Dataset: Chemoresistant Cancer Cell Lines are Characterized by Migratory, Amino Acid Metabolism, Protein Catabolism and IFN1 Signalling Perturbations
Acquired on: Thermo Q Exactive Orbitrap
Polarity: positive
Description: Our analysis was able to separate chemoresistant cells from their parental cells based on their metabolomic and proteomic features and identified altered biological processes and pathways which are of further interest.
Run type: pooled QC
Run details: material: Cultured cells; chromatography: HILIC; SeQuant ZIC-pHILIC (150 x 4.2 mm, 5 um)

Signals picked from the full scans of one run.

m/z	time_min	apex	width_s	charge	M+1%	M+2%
105.954	2.10	1.3e7	62	-	-	-
838.558	3.01	6.3e6	8	1	53	-
792.574	3.01	5.8e6	9	1	49	25
492.324	3.02	1.5e7	7	1	32	5
934.641	3.07	6.6e6	7	1	64	26
1194.820	3.08	1.6e7	7	1	81	40
386.326	3.11	1.2e7	15	1	23	-
680.479	3.13	1.7e8	10	1	46	13
663.453	3.13	4.2e7	10	1	52	15
369.300	3.13	2.0e7	33	1	28	-
473.318	3.13	7.7e6	9	1	32	-
391.284	3.14	1.5e8	14	1	27	-
149.023	3.14	1.9e7	25	-	-	-
490.345	3.14	8.9e6	11	1	35	-
586.540	3.14	6.2e6	21	-	-	-
351.289	3.14	5.6e6	15	-	-	-
750.406	3.16	8.8e7	14	1	49	58
709.377	3.16	1.2e7	13	1	54	52
403.232	3.17	7.3e6	13	1	25	-
832.584	3.17	6.6e6	22	1	60	-
742.637	3.19	3.0e7	13	1	46	11
806.568	3.19	9.5e6	18	1	55	-
834.598	3.19	7.6e6	20	-	-	-
377.345	3.19	6.7e6	18	-	-	-
756.552	3.20	1.5e7	24	1	48	-
810.599	3.22	1.3e7	31	-	-	-
741.639	3.22	8.1e6	13	-	-	-
768.597	3.22	6.0e6	9	1	47	-
784.584	3.23	3.3e7	28	1	50	-
730.537	3.23	3.1e7	24	1	43	-
808.583	3.23	1.7e7	20	1	47	-
782.568	3.23	1.5e7	24	1	48	-
714.605	3.25	4.9e7	48	-	-	-
794.607	3.25	7.2e6	33	1	51	-
338.342	3.26	7.1e7	38	1	26	4
704.521	3.28	2.1e7	23	1	46	-
811.603	3.28	7.8e6	24	-	-	-
758.568	3.30	1.1e8	26	1	48	-
732.553	3.30	9.5e7	32	1	44	-
376.342	3.30	2.9e7	19	-	-	-
348.311	3.30	2.1e7	47	-	-	-
713.608	3.30	1.3e7	48	-	-	-
359.315	3.30	1.2e7	16	1	24	-
812.614	3.30	9.5e6	37	1	50	-
715.608	3.31	2.3e7	49	-	-	-
786.600	3.34	1.3e8	42	1	46	21
760.583	3.34	1.2e8	45	1	45	13
376.259	3.34	2.5e7	28	-	-	-
706.536	3.34	1.3e7	25	1	38	14
87.400	3.34	6.6e6	42	-	-	-
770.609	3.34	6.0e6	34	-	-	-
393.286	3.36	1.3e8	28	1	23	3
718.577	3.36	1.8e7	36	1	42	-
703.574	3.36	1.5e7	42	1	38	15
734.562	3.36	1.5e7	34	-	-	-
744.595	3.36	1.1e7	39	1	48	-
390.321	3.36	1.1e7	26	-	-	-
701.559	3.36	7.4e6	22	1	55	-
814.628	3.36	5.6e6	52	-	-	-
279.159	3.39	1.9e7	19	1	22	-
746.603	3.39	1.3e7	13	-	-	-
377.262	3.39	6.0e6	22	-	-	-
789.617	3.40	8.5e6	55	-	-	-
389.317	3.42	9.6e6	14	-	-	-
404.337	3.43	2.7e7	14	-	-	-
387.310	3.46	2.6e8	14	1	25	-
746.612	3.48	1.5e7	39	1	43	14
685.577	3.48	1.1e7	43	-	-	-
409.292	3.48	8.6e6	15	1	27	-
405.341	3.48	7.4e6	14	1	15	-
772.621	3.48	5.6e6	53	-	-	-
658.543	3.49	6.0e6	32	1	41	-
686.574	3.51	5.0e7	42	1	40	-
290.142	3.52	1.2e7	10	1	14	-
367.132	3.64	6.0e7	10	1	18	5
454.389	3.64	1.7e7	37	1	30	-
428.373	3.64	1.6e7	33	-	-	-
331.284	3.64	1.0e7	48	-	-	-
426.358	3.66	1.3e8	31	1	28	-
524.371	3.66	6.6e6	26	-	-	-
353.266	3.66	5.7e6	44	1	27	-
452.374	3.69	6.5e6	33	-	-	-
381.297	3.70	5.5e6	55	-	-	-
400.342	3.75	7.4e7	31	1	27	-
424.342	3.75	1.1e7	28	1	31	-
207.159	3.79	5.1e7	11	1	10	2
224.186	3.79	3.8e7	10	1	11	-
522.356	3.79	9.3e6	27	-	-	-
186.112	3.81	5.7e6	11	-	-	-
398.326	3.84	2.1e7	28	1	29	-
335.106	3.85	2.0e8	11	1	19	4
352.132	3.85	8.0e7	11	1	19	4
160.043	3.85	6.4e7	10	1	7	5
176.071	3.85	2.3e7	11	1	11	-
357.088	3.88	9.8e6	12	1	24	-
372.311	3.91	3.1e7	30	1	24	4
340.259	3.91	2.2e7	23	2	49	-
496.340	3.91	1.1e7	27	-	-	-
172.097	3.93	1.1e7	10	1	12	-
557.457	4.00	1.6e7	28	-	-	-
244.191	4.02	6.0e6	16	1	16	-
309.127	4.09	6.0e7	24	1	18	4
185.154	4.09	1.1e7	27	-	-	-
220.191	4.09	7.9e6	24	-	-	-
167.143	4.11	6.4e6	26	1	13	-
680.517	4.11	5.8e6	26	-	-	-
430.334	4.11	5.6e6	18	1	23	-
203.164	4.17	5.9e6	24	-	-	-
680.523	4.23	5.7e6	14	1	23	-
558.454	4.24	6.8e7	28	1	32	-
586.486	4.24	5.2e7	28	1	36	-
585.489	4.24	1.3e7	29	-	-	-
190.090	4.37	9.4e6	14	1	10	-
340.259	4.41	1.5e7	11	2	47	-
244.201	4.46	4.0e7	5	-	-	-
352.132	4.46	2.8e7	5	1	20	4
180.102	4.46	2.3e7	7	1	14	-
281.095	4.46	1.7e7	5	1	15	-
274.108	4.46	5.8e6	4	-	-	-
204.123	4.47	3.0e7	5	1	10	-
176.074	4.47	1.6e7	5	1	8	-
240.123	4.47	1.6e7	4	-	-	-
238.107	4.47	1.2e7	5	-	-	-
256.176	4.47	7.3e6	4	-	-	-
528.179	4.47	7.0e6	4	1	24	-
239.149	4.47	6.4e6	4	-	-	-
616.428	4.47	5.6e6	4	-	-	-
599.401	4.49	2.4e7	5	1	37	7
425.138	4.49	2.1e7	5	1	20	-
236.186	4.49	1.1e7	4	-	-	-
515.170	4.49	8.8e6	4	1	23	-
195.123	4.49	8.4e6	5	-	-	-
252.144	4.49	7.7e6	4	-	-	-
226.107	4.49	7.0e6	4	-	-	-
217.107	4.49	7.0e6	4	-	-	-
243.134	4.49	6.8e6	4	-	-	-
219.159	4.49	6.2e6	4	-	-	-
227.175	4.50	1.3e8	9	1	13	12
456.126	4.50	9.2e7	6	1	23	10
194.081	4.50	6.9e7	6	1	11	-
376.342	4.58	1.7e7	13	1	21	4
348.311	4.58	9.9e6	14	1	19	-
359.315	4.58	6.0e6	15	-	-	-
373.233	4.67	1.1e8	25	1	19	3
212.095	4.67	7.3e7	84	1	8	5
171.113	4.67	7.1e6	86	-	-	-
481.212	4.67	5.8e6	13	1	33	13
192.069	4.68	1.5e7	11	1	9	5
615.403	4.76	6.6e6	23	1	40	-
349.264	4.76	5.9e6	27	-	-	-
144.992	4.82	5.9e6	57	-	-	-
174.076	4.88	8.2e6	13	-	-	-
246.170	4.89	4.9e7	17	1	14	2
105.954	4.89	1.4e7	111	-	-	-
144.994	5.02	5.5e6	101	-	-	-
144.987	5.03	8.2e6	5	-	-	-
145.985	5.08	2.7e7	115	-	-	-
114.091	5.20	5.0e7	70	1	7	-
147.984	5.26	1.2e7	115	-	-	-
121.966	5.32	6.6e6	88	-	-	-
144.982	5.33	6.1e8	115	-	-	-
103.955	5.33	3.0e7	114	1	3	1
160.076	5.33	1.2e7	58	1	15	-
194.886	5.33	7.1e6	139	-	-	-
118.086	5.36	6.4e6	90	-	-	-
146.980	5.38	2.7e8	115	-	-	-
233.915	5.39	1.3e8	142	-	-	-
236.917	5.39	6.7e6	127	-	-	-
237.911	5.52	2.8e7	141	-	-	-
354.120	5.55	7.0e6	42	-	-	-
375.098	5.56	5.9e6	47	-	-	-
353.116	5.59	3.8e7	45	-	-	-
194.081	5.68	1.4e7	7	1	13	-
235.913	5.89	1.2e8	141	-	-	-
234.919	5.89	7.6e6	131	-	-	-
192.888	5.91	8.5e6	127	-	-	-
328.842	6.02	6.5e6	134	-	-	-
325.849	6.02	6.4e6	124	-	-	-
324.845	6.14	8.5e7	141	-	-	-
417.775	6.14	7.4e6	104	-	-	-
322.847	6.15	6.4e7	141	1	8	-
326.844	6.15	4.0e7	140	-	-	-
413.778	6.15	3.4e7	105	-	-	-
415.776	6.29	2.2e7	104	-	-	-
411.780	6.38	2.0e7	104	-	-	-
309.127	6.65	9.3e6	98	1	18	-
502.711	6.86	1.4e7	76	1	12	85
500.713	6.86	6.0e6	75	1	18	-
591.644	6.86	5.5e6	49	1	12	-
701.493	7.01	7.0e6	9	1	51	-
453.343	7.04	3.4e8	14	1	27	4
679.511	7.04	1.8e8	15	1	42	10
470.370	7.04	1.0e8	15	1	28	5
696.537	7.04	3.6e7	13	1	43	10
475.325	7.04	5.6e6	10	1	29	-
340.259	7.06	2.1e8	18	2	42	-
453.845	7.06	1.5e7	11	-	-	-
244.201	7.06	9.2e6	6	-	-	-
176.074	7.06	5.6e6	6	-	-	-
227.175	7.07	4.5e8	7	1	13	3
